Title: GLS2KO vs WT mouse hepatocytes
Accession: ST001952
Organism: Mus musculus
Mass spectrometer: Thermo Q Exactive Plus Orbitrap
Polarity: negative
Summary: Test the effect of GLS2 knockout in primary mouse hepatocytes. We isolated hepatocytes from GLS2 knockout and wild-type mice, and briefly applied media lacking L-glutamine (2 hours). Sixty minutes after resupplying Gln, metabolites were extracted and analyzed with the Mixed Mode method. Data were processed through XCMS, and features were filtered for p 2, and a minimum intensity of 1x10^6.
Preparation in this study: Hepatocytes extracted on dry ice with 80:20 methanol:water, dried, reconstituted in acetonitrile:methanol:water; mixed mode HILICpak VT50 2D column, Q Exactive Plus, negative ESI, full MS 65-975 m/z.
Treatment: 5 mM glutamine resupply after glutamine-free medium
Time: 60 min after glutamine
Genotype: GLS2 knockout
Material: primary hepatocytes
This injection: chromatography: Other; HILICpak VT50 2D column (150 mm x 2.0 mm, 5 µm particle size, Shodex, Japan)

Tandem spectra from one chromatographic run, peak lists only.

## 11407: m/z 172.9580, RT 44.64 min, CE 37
m/z | RA
58.0192 | 2
75.0088 | 100
154.9474 | 41
172.9580 | 8

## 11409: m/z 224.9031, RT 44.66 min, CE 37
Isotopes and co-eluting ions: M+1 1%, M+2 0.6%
m/z | RA
71.9739 | 1
126.9052 | 100
224.9036 | 2

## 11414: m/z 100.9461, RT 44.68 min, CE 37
m/z | RA
51.2616 | 7
60.1594 | 7
66.7234 | 6
68.0321 | 7
98.9568 | 7
100.9462 | 100

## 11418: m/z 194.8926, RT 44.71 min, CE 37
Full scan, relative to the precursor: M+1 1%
m/z | RA
72.0812 | 2
126.9052 | 100
194.8926 | 2

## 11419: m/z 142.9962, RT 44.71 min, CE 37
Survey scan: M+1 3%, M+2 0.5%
m/z | RA
58.8889 | 4
72.3100 | 6
75.0088 | 100

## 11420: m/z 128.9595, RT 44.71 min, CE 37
m/z | RA
50.3168 | 89
53.0248 | 100
53.5769 | 81
79.1404 | 92
79.4389 | 92
90.6931 | 89

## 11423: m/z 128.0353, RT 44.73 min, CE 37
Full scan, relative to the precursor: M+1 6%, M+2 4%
m/z | RA
51.2884 | 8
58.9553 | 8
66.2228 | 7
66.5188 | 7
71.2455 | 37
73.4801 | 7
87.5971 | 8
128.0355 | 100

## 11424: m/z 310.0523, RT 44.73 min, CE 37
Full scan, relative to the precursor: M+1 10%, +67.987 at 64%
m/z | RA
50.3514 | 24
102.0558 | 47
102.5672 | 26
170.0445 | 100
174.0775 | 41
271.3790 | 26

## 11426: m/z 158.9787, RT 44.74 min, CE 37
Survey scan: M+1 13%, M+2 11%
m/z | RA
65.0892 | 14
68.9299 | 15
102.9889 | 26
130.9842 | 100

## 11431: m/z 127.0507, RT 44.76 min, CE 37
m/z | RA
126.9050 | 100
127.0482 | 1

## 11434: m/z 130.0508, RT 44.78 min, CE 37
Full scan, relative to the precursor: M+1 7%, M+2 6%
m/z | RA
68.1398 | 100
92.7667 | 89
93.5626 | 77
119.6265 | 81
128.0042 | 89

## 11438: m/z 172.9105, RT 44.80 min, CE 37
m/z | RA
60.0815 | 2
62.9825 | 2
75.0089 | 100
111.0817 | 2
154.9475 | 28

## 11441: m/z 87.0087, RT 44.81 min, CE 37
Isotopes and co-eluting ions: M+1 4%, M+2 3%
m/z | RA
63.6792 | 72
72.4403 | 95
72.4435 | 100
75.6167 | 80

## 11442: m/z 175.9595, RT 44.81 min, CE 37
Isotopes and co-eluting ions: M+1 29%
m/z | RA
72.6821 | 46
100.8882 | 42
146.4094 | 46
147.9647 | 100

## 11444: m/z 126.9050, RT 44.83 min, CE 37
m/z | RA
126.9051 | 100

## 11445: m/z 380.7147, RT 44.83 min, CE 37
m/z | RA
126.9052 | 100
215.9015 | 2
378.0641 | 2
380.7146 | 12

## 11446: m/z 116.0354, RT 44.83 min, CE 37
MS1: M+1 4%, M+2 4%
m/z | RA
56.1157 | 50
58.7072 | 47
71.5345 | 59
74.0247 | 78
81.4293 | 52
116.0348 | 100

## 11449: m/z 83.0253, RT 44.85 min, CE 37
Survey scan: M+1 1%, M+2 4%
m/z | RA
52.0186 | 10
54.6732 | 11
60.8450 | 10
79.0079 | 11
83.0250 | 100

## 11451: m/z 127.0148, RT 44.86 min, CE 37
m/z | RA
126.9050 | 100
127.0485 | 1

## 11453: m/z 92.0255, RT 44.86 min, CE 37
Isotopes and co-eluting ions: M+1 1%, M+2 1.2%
m/z | RA
65.0144 | 72
92.0257 | 100

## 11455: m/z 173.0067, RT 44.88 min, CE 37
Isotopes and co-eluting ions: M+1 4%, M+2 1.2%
m/z | RA
73.0303 | 2
75.0088 | 100
154.9476 | 31

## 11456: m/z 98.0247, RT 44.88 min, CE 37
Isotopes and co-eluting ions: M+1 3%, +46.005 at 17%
m/z | RA
50.2783 | 99
52.1113 | 91
52.1688 | 98
80.2296 | 98
83.9989 | 100

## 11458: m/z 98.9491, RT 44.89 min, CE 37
m/z | RA
56.7980 | 2
61.0943 | 2
72.3618 | 4
72.5981 | 2
76.4529 | 2
82.9542 | 4
83.7399 | 3
98.9492 | 100

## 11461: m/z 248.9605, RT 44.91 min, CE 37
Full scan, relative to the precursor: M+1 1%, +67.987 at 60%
m/z | RA
54.9091 | 11
61.6427 | 10
65.1204 | 10
69.2468 | 9
112.6686 | 10
112.9858 | 100
126.2817 | 9

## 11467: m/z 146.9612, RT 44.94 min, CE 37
m/z | RA
60.5734 | 83
63.5732 | 85
99.1150 | 86
115.1566 | 100

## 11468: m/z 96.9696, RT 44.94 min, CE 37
m/z | RA
51.1324 | 8
58.5930 | 8
58.7604 | 9
78.9589 | 100

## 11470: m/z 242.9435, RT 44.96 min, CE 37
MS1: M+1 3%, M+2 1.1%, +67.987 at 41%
m/z | RA
72.3470 | 7
72.3504 | 13
80.1352 | 6
87.4617 | 6
118.9664 | 28
146.9612 | 51
159.6044 | 6
174.9564 | 100
229.4820 | 6

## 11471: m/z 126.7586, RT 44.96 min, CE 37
m/z | RA
126.9050 | 100
127.0514 | 1

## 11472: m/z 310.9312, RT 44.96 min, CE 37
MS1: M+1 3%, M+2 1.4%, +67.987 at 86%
m/z | RA
56.0709 | 10
58.3015 | 11
60.6061 | 10
71.2829 | 10
146.9616 | 20
174.9563 | 100
182.4655 | 11
267.5366 | 12

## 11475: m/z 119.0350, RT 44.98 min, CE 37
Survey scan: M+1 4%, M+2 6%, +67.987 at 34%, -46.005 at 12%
m/z | RA
70.0005 | 45
78.0254 | 47
119.0359 | 100
